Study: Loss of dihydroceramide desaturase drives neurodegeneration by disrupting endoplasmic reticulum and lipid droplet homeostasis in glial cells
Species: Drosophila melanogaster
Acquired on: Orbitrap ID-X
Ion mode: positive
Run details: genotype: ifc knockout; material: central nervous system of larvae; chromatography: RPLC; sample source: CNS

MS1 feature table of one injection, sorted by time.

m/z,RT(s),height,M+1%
632.492,559,4.0e4,36
545.387,559,4.4e4,-
590.445,559,4.1e4,44
277.927,560,5.0e4,-
512.395,561,4.5e4,-
255.945,561,1.3e5,-
592.461,563,5.3e4,47
547.403,564,8.7e4,33
654.774,564,7.2e4,-
304.888,564,4.7e4,-
282.906,564,5.2e4,-
1306.860,564,1.0e5,78
698.341,565,6.8e4,39
700.557,565,5.8e4,44
740.387,565,4.2e4,50
632.492,568,3.8e4,42
641.939,572,4.6e4,-
656.531,573,4.5e4,35
1262.834,573,1.4e5,79
421.195,575,5.6e4,31
592.461,576,9.7e4,37
638.809,576,1.1e5,-
990.736,576,6.7e4,-
610.810,577,1.7e5,-
547.403,577,9.0e4,36
1006.702,577,5.6e4,-
836.755,577,4.7e4,-
412.864,578,2.1e5,-
769.671,578,1.6e5,-
792.791,578,1.4e5,-
808.756,578,9.7e4,-
404.373,578,9.4e4,24
557.249,578,4.6e4,32
531.351,578,4.5e4,-
427.291,578,3.8e4,-
663.196,578,3.8e4,-
573.226,578,2.0e5,-
595.208,578,2.0e5,24
747.592,578,1.3e5,55
739.606,578,1.0e5,48
381.298,578,8.1e4,19
769.648,578,5.8e4,-
788.678,578,5.3e4,48
815.136,578,4.9e4,29
793.154,578,4.8e4,-
783.663,578,4.3e4,46
341.305,579,1.8e5,20
742.637,579,1.4e5,50
443.268,579,1.4e5,23
359.316,579,6.1e4,26
746.595,579,3.9e4,-
741.640,579,3.9e4,-
830.738,579,7.0e4,-
574.230,579,5.0e4,-
608.455,579,4.6e4,37
791.560,579,4.1e4,92
545.387,580,7.5e4,36
616.827,580,1.9e5,-
590.445,580,7.2e4,37
460.269,581,1.3e5,33
534.436,581,4.6e4,29
632.492,581,4.0e4,-
242.917,581,1.6e5,-
632.792,581,1.1e5,-
1218.808,582,1.9e5,73
1182.666,582,3.8e4,-
612.505,582,4.1e4,-
769.547,583,5.7e4,90
852.720,585,4.5e4,-
656.434,587,8.0e4,40
614.387,587,4.5e4,47
676.756,587,4.2e4,-
327.895,587,3.9e4,-
282.906,588,5.0e4,-
434.846,589,1.5e5,-
747.534,590,7.8e4,86
547.403,590,4.6e4,34
1174.781,591,2.4e5,69
462.845,591,9.1e4,-
592.461,592,4.2e4,-
725.521,593,1.1e5,73
456.828,593,6.6e4,-
277.927,594,4.5e4,-
660.791,595,4.9e4,-
632.492,596,4.7e4,43
264.899,596,3.9e4,-
590.445,597,5.8e4,38
440.863,597,2.0e5,-
703.508,597,1.3e5,82
793.154,597,1.1e5,-
814.773,597,8.5e4,-
534.436,597,7.1e4,35
815.136,597,6.8e4,29
545.387,597,4.8e4,-
595.208,598,2.1e5,27
663.196,598,5.0e4,-
430.370,598,4.2e4,-
202.925,598,4.0e4,-
602.229,598,3.9e4,-
769.671,599,1.8e5,-
